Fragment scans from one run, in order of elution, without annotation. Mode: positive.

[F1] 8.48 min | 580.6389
580.639	999
578.657	214
296.319	153
324.353	146
562.625	72
268.285	71
352.382	61
297.323	44
325.353	39
563.631	29
353.389	15
269.287	14
328.349	13
300.317	11

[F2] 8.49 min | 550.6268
550.626	999
296.315	89
548.520	30
534.594	21
251.108	20
548.605	17
80.909	16
123.014	16

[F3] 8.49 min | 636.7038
636.701	999
352.385	169
324.350	157
353.388	57
356.380	55
325.356	52
633.342	51
634.682	49
618.690	47
283.242	32
310.333	32
619.695	29
634.155	29
123.013	28
634.481	28

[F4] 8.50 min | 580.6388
580.638	999
578.660	215
324.352	182
296.320	178
562.628	93
352.384	83
268.285	79
325.355	59
297.323	43
563.631	33
300.315	26
328.350	24
269.289	16
353.384	16
564.638	11
356.381	9

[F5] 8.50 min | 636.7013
636.703	999
352.383	154
324.353	138
618.690	83
325.357	36
328.346	35
353.381	33
356.375	30
633.451	30
634.410	28
312.289	27
619.691	26
296.313	24
633.531	22
634.577	22

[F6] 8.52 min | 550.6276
550.627	999
296.319	51
548.518	38
298.337	36
547.517	26
297.319	24
268.285	22

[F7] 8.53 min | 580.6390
580.638	999
578.658	227
324.350	193
296.318	173
352.383	89
562.627	74
268.285	73
325.355	63
297.323	54
563.634	48
300.313	35
353.389	24
328.349	23
269.288	23
310.335	17
338.370	15
272.280	9
282.304	7

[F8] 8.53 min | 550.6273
550.627	999
296.321	74
548.522	37
297.326	25
123.012	19

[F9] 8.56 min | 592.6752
592.675	999
284.316	9
340.384	8

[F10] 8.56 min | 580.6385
580.639	999
578.657	210
296.319	154
324.351	143
268.286	75
562.630	69
352.386	68
325.356	39
297.322	36
563.627	27
300.313	22
353.388	19
328.347	14
282.304	13
269.289	13
564.635	11
310.335	11
356.380	7

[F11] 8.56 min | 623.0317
623.032	999
540.004	827
477.985	344
558.013	288
620.706	273
393.961	208
415.962	129
475.990	129
455.986	124
413.969	110
541.009	88
331.944	86
351.950	56
289.932	49
329.950	48
353.947	46
559.016	44
269.922	41

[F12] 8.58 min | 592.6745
592.676	999
284.317	10
340.389	7

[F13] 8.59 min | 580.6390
580.638	999
578.657	235
296.319	161
324.352	149
562.627	89
268.286	64
352.385	58
325.356	55
563.627	32
297.323	29
353.387	24
300.312	20
328.346	20
269.287	16
272.279	8

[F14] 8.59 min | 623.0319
623.031	999
540.003	805
620.705	356
477.986	340
558.015	259
455.984	158
475.991	156
393.964	113
289.930	99
413.969	98
541.009	96
331.942	91
415.967	73
457.978	65
478.983	63
351.950	57
329.948	46
559.020	40

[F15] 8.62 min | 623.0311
623.032	999
540.004	807
620.708	366
477.985	262
558.014	253
393.962	173
475.988	142
455.986	121
413.970	97
331.942	97
541.006	88
415.968	80
457.975	60
351.950	57
478.986	56
289.931	52
125.962	48

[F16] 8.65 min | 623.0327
623.032	999
540.004	766
620.705	325
558.016	307
477.985	252
475.987	144
455.985	141
541.006	129
393.964	125
415.968	124
413.968	110
331.944	107
457.979	76
287.933	53
289.933	52
333.936	49
351.954	43
290.914	39

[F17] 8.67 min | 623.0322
623.032	999
540.003	812
477.986	316
620.707	279
558.014	253
475.987	222
393.964	180
455.982	168
331.943	87
415.964	79
413.971	73
541.006	72
289.932	64
395.956	52
351.950	47
478.980	45
287.934	40
311.933	40

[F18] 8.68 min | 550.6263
550.626	999
296.320	70
548.526	40
534.592	19
548.330	18
298.332	17
223.043	16

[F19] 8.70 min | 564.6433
564.642	999
562.401	23
561.392	23
312.348	22
561.524	19
562.540	16
202.027	15
282.293	12
437.190	11

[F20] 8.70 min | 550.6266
550.627	999
296.318	91
548.512	36
297.322	31
298.336	31
547.493	20
134.974	18
295.088	18

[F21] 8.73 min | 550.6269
550.627	999
296.318	68
298.333	40
548.515	31
297.324	19
197.058	18
300.318	18

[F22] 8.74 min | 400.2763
400.275	999
123.012	55

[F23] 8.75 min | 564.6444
564.642	999
561.393	35
158.942	18
237.091	17
340.381	17
284.286	15
562.537	14
561.512	13
191.012	12
284.318	12

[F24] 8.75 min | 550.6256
550.627	999
296.321	77
548.520	31
298.335	26
297.321	21
534.598	19
300.316	16
547.391	16

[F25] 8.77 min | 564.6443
564.643	999
561.526	21
561.387	17
312.355	12
562.540	12
310.331	11
562.402	10

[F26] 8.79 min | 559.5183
559.515	999
557.480	35
181.063	30

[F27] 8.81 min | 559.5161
559.515	999
90.942	39

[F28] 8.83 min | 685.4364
685.438	999
359.019	76
239.080	42
225.027	38
284.994	34
418.997	32
430.077	31
437.188	31
361.016	29
429.085	28
544.376	28
344.968	26
356.062	25

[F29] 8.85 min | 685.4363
685.437	999
359.017	93
429.082	84
355.057	75
430.080	69
299.054	49
341.005	37
237.087	31
361.015	29
360.020	29
239.076	27
356.066	26
167.029	25
433.091	25

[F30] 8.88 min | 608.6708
608.670	999
296.319	234
352.385	205
590.660	72
297.322	56
353.388	53
591.663	31
300.315	28
356.382	23
324.352	13
338.370	10
357.385	9
354.391	9

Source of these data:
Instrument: impact HD
Run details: run type: blank
Dataset: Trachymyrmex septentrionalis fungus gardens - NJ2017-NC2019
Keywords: Trachymyrmex septentrionalis, Fungus garden, Fungus-growing ants
